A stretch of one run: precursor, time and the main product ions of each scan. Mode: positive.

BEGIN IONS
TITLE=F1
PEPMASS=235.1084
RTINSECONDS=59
86.0962 9
120.0804 100
121.0812 5
144.0796 10
156.0770 5
160.0763 5
162.0924 7
189.1039 7
207.1130 40
235.1100 68
END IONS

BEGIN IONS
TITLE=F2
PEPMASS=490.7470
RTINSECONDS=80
110.0703 9
116.0703 10
120.0802 9
129.1017 8
244.1299 14
245.1300 12
341.1831 9
360.6883 100
361.1906 41
488.2528 10
END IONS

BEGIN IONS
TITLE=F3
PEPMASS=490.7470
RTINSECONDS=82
110.0704 12
116.0695 13
120.0793 7
129.1020 9
244.1301 14
245.1297 9
341.1824 8
360.6884 100
361.1896 35
361.6897 7
END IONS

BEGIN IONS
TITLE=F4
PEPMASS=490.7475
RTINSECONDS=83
110.0709 12
116.0703 13
120.0797 8
129.1014 10
244.1307 13
341.1826 8
360.6884 100
361.1902 45
361.6898 7
488.2531 8
END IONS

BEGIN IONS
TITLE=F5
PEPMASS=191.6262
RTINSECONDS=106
86.0952 100
87.0971 6
110.0692 78
111.0718 6
116.0489 6
126.0801 14
135.0545 6
138.0655 19
166.0614 9
178.1331 7
END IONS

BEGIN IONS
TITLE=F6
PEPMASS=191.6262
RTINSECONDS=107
83.0598 10
86.0952 75
110.0700 100
111.0746 8
132.0998 5
135.0403 4
156.0784 6
161.1057 6
165.1110 4
178.1300 5
END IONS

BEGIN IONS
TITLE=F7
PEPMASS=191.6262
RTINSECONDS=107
84.0805 5
86.0947 100
87.1012 6
110.0700 74
126.1480 3
132.0980 5
138.0645 15
139.0672 3
139.1206 4
166.0628 13
END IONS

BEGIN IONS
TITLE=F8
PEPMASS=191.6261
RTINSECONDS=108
83.0578 13
86.0952 100
93.0453 10
110.0705 99
111.0704 4
126.0755 5
138.0683 5
156.0785 5
162.0582 4
178.1364 5
END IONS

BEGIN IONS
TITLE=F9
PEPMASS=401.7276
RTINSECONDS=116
84.0798 39
129.1013 15
130.0490 13
136.0749 27
147.0765 32
227.1035 18
244.1291 100
299.2079 24
338.8477 24
396.2625 13
END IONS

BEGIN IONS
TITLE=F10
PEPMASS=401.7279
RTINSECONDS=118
84.0799 37
129.1019 16
130.0490 14
136.0755 25
147.0766 30
227.1037 15
244.1298 100
245.1322 11
299.2078 25
396.2606 12
END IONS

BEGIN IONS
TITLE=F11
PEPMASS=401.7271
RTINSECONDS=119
84.0799 44
129.1016 19
130.0491 12
136.0753 29
147.0760 33
227.1024 16
244.1291 100
245.1322 13
299.2079 29
396.2611 14
END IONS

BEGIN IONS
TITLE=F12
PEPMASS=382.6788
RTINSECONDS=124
84.0417 17
102.0519 16
110.0685 14
167.0782 35
195.0723 26
196.0567 32
217.1285 21
244.1607 100
259.0696 27
341.6752 28
END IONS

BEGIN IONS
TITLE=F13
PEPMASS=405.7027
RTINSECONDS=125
84.0782 11
86.0943 10
91.0512 11
119.0458 10
129.0983 19
136.0722 100
147.0407 11
147.0731 19
181.0937 12
244.1238 36
END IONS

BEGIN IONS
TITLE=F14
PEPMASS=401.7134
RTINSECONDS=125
84.0769 28
129.0971 12
136.0704 17
147.0711 24
227.0950 15
244.1212 100
245.1245 11
261.1149 9
299.1983 24
396.2477 11
END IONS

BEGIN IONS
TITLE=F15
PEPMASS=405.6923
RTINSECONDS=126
91.0491 13
119.0423 12
120.0743 15
129.0960 20
136.0687 100
137.0718 10
147.0368 13
147.0692 16
181.0881 12
244.1178 41
END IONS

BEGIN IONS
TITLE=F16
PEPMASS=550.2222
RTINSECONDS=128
86.0887 16
110.0622 67
137.0609 20
173.1154 16
201.1087 16
227.0972 25
234.0918 29
532.2122 100
533.2151 27
550.2214 78
END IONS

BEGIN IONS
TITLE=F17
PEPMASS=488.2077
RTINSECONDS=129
120.0694 64
217.1144 42
244.1076 100
245.1077 76
263.0838 27
263.1165 30
341.1529 80
387.1917 38
486.2512 99
488.2098 86
END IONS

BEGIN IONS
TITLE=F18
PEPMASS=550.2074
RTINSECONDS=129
110.0595 33
137.0562 12
165.0493 9
193.0412 8
227.0912 15
234.0850 11
443.1588 8
532.1982 100
533.2012 27
550.2074 38
END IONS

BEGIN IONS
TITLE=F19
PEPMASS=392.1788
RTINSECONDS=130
86.0867 21
110.0598 8
116.0580 10
136.0605 12
183.1308 100
184.1334 9
211.1222 65
249.1355 12
295.1349 15
392.1788 42
END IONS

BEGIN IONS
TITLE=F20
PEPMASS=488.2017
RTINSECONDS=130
86.0869 27
120.0681 64
217.1119 54
244.1046 98
245.1044 93
263.1131 29
341.1481 82
387.1849 36
486.2439 79
488.2024 100
END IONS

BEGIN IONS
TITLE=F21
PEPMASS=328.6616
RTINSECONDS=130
86.0871 49
104.0413 20
136.0611 11
175.0728 10
185.1457 19
197.1094 15
215.1171 24
229.1319 100
230.1349 12
244.1411 15
END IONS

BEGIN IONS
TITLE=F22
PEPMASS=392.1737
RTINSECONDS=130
86.0857 17
110.0581 8
116.0568 14
136.0600 16
183.1284 100
184.1314 10
211.1200 62
249.1319 21
295.1320 17
392.1733 31
END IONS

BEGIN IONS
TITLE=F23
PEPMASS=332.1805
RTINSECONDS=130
86.0857 100
185.1439 50
187.1231 46
213.1360 23
215.1143 53
219.1094 68
221.0780 14
231.1445 11
249.0705 17
306.0842 11
END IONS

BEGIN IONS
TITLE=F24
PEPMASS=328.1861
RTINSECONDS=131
86.0855 28
104.0397 10
136.0598 20
169.1132 10
185.1438 30
197.1061 14
213.1351 14
229.1288 100
230.1315 11
328.1862 22
END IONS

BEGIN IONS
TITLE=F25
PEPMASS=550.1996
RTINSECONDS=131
86.0856 10
110.0580 45
137.0549 15
165.0473 14
193.0378 12
227.0866 18
443.1560 9
532.1916 100
533.1932 26
550.1995 43
END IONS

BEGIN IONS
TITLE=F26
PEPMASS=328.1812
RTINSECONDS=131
86.0842 17
104.0387 7
136.0579 35
169.1121 9
185.1409 20
197.1034 13
213.1328 8
229.1257 100
230.1286 12
328.1812 23
END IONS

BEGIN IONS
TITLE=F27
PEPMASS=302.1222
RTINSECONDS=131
84.0329 55
130.0319 64
136.0576 79
147.0574 26
169.1112 36
197.1033 100
227.0736 34
233.0988 38
244.0982 74
261.0905 30
END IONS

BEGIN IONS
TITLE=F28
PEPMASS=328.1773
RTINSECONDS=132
86.0835 8
104.0375 4
136.0560 23
169.1096 11
183.1239 3
185.1383 3
197.1008 14
229.1224 100
230.1252 11
328.1763 26
END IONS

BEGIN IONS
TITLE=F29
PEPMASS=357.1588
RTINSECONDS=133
84.0305 64
84.0668 53
86.0821 100
102.0385 26
115.0678 24
129.0818 92
130.0290 26
148.0373 72
226.0837 69
339.1509 34
END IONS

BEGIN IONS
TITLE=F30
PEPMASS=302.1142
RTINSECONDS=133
84.0307 70
86.0818 27
130.0293 86
136.0543 76
169.1072 39
197.0985 100
227.0684 42
233.0920 34
244.0916 84
261.0830 29
END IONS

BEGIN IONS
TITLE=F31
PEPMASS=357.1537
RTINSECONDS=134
84.0294 50
84.0655 38
86.0813 100
102.0370 24
110.0523 29
129.0798 88
130.0284 26
148.0355 69
226.0798 51
263.0624 23
END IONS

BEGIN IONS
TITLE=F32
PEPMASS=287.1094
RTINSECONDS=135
112.0655 14
116.0490 100
117.0517 7
120.0585 13
127.0631 13
142.0717 40
155.0537 8
169.0778 13
186.1015 21
214.0912 71
END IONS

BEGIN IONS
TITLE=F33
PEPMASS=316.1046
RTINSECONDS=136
104.0316 17
112.0642 20
183.0883 18
188.0580 19
200.1120 27
213.0455 16
229.1106 32
255.0601 11
272.0828 100
273.0856 13
END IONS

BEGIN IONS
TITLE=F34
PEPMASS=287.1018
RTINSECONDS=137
112.0635 12
116.0459 100
120.0552 14
127.0587 10
142.0674 40
156.0611 7
169.0732 12
186.0964 18
197.0621 7
214.0854 70
END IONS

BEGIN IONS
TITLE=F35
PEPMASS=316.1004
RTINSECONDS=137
84.0258 57
84.0616 36
102.0334 26
120.0541 37
129.0745 66
130.0222 50
147.0454 26
229.1077 46
240.0845 37
272.0794 100
END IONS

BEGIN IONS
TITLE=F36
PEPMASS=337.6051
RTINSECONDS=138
130.0203 19
136.0447 12
143.0858 84
147.0435 20
171.0748 21
227.0527 12
233.0773 20
244.0753 100
245.0780 12
261.0659 13
END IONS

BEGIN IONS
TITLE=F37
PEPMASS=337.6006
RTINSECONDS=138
130.0188 18
136.0435 15
143.0840 75
147.0414 23
171.0731 18
227.0493 10
233.0746 19
244.0722 100
245.0747 10
261.0623 12
END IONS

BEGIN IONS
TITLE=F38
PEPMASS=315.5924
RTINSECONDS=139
84.0233 59
84.0601 56
86.0749 32
120.0516 60
129.0720 100
130.0190 42
147.0430 21
222.0728 19
227.0472 19
240.0770 36
END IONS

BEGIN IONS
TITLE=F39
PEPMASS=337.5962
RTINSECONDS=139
130.0168 15
136.0418 12
143.0820 80
147.0398 20
171.0702 18
227.0474 13
233.0712 20
244.0693 100
245.0712 9
261.0581 14
END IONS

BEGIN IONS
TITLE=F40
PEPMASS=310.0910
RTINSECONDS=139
84.0591 15
104.0264 77
120.0504 17
129.0695 12
130.0529 10
147.0763 17
217.0801 16
226.0994 8
244.1054 100
245.0837 13
END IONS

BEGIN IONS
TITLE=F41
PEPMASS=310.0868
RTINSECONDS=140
84.0577 14
104.0250 75
120.0487 11
129.0681 10
147.0740 13
217.0777 16
226.0957 9
244.1023 100
245.0688 12
245.0850 13
END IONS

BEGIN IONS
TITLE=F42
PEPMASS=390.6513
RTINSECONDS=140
84.0580 36
129.0683 13
130.0158 10
147.0368 23
183.1015 21
211.0893 12
227.0435 9
244.0653 100
245.0682 10
341.1651 11
END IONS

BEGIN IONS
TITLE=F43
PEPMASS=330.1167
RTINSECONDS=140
86.0729 71
104.0257 18
128.0730 100
185.1165 66
195.0623 22
213.0681 35
213.1037 31
217.0611 26
244.1017 19
330.1181 22
END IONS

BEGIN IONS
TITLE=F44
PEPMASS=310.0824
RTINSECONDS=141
84.0564 19
104.0236 86
116.0380 17
120.0471 20
129.0660 15
147.0721 14
217.0731 18
244.0986 100
245.0769 16
245.0984 17
END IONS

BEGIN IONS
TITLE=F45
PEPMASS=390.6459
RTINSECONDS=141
84.0568 45
86.0721 11
129.0663 16
130.0140 10
147.0357 27
183.0990 13
227.0400 14
244.0622 100
245.0642 11
341.1621 13
END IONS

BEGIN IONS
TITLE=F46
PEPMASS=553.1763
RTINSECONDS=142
130.0119 7
136.0365 6
147.0338 18
183.0966 12
211.0831 13
244.0592 100
245.0449 24
310.1237 7
343.0992 6
553.1758 77
END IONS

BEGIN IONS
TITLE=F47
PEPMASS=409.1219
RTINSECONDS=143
83.0345 14
86.0696 9
139.0807 55
153.0558 29
167.0669 37
169.0821 17
195.0540 76
197.0691 28
215.0746 100
298.0872 46
END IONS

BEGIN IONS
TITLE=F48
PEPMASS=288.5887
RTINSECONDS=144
86.0684 26
110.0358 100
111.0380 6
116.0334 79
161.0584 5
178.0775 23
223.0856 40
224.0885 5
251.0717 48
252.0742 8
END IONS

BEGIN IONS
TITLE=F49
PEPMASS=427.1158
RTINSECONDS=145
86.0674 8
128.0650 13
139.0770 14
167.0633 12
195.0489 40
213.0538 12
215.0688 100
216.0713 8
272.0721 14
427.1160 7
END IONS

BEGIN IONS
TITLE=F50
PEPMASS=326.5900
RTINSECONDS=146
86.0651 33
130.0031 13
147.0239 21
169.0735 21
185.0992 40
197.0589 15
213.0846 16
227.0224 14
244.0431 100
310.1033 14
END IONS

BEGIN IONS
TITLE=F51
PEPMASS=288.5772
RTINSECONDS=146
86.0651 23
110.0315 100
111.0342 5
116.0288 79
117.0325 5
178.0704 23
223.0761 39
224.0786 6
251.0613 45
252.0650 7
END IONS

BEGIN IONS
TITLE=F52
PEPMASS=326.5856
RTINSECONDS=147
86.0639 36
130.0016 13
147.0217 21
169.0716 25
185.0968 42
197.0562 15
213.0815 16
227.0193 15
244.0396 100
310.0994 13
END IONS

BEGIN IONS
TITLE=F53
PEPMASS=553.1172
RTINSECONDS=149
86.0619 8
211.0607 11
212.0190 13
229.0647 32
230.0236 23
244.0337 10
325.0595 18
343.0629 12
440.0769 19
553.1181 100
END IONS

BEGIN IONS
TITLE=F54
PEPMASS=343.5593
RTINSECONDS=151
112.0393 14
127.0326 10
142.0378 30
156.0293 16
169.0371 19
186.0563 15
214.0401 36
229.0587 100
230.0611 12
311.0516 11
END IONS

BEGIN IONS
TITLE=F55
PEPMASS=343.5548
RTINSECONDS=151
112.0377 13
120.0285 10
142.0358 36
156.0279 20
169.0360 19
186.0548 14
214.0373 29
229.0555 100
230.0589 12
311.0496 12
END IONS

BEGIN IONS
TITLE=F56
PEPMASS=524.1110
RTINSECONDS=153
86.0568 13
116.0180 27
169.0577 68
185.0819 19
197.0405 99
213.0653 20
310.0735 38
312.0529 100
313.0560 15
409.0982 28
END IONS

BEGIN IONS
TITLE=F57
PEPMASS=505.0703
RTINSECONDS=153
86.0559 6
136.0127 20
229.0496 100
230.0521 12
249.0452 11
277.0274 4
END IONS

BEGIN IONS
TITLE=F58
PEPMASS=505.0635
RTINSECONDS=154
86.0552 7
136.0109 22
183.0622 2
229.0463 100
230.0486 12
249.0426 12
277.0250 3
END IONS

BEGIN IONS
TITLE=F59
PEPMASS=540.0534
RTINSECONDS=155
86.0546 15
141.0352 7
155.0445 11
183.0625 11
200.0448 66
215.0376 100
216.0395 11
228.0262 18
308.0512 7
316.0371 9
END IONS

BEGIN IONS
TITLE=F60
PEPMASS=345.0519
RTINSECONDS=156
86.0530 21
110.0165 100
116.0131 26
165.9796 7
178.0465 34
183.0595 7
223.0460 49
229.0423 60
251.0268 75
252.0281 10
END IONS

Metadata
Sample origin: Escherichia coli
Mass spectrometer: maXis 4G
Sample: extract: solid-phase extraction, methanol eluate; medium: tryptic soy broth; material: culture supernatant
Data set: AMG Bloom Attack
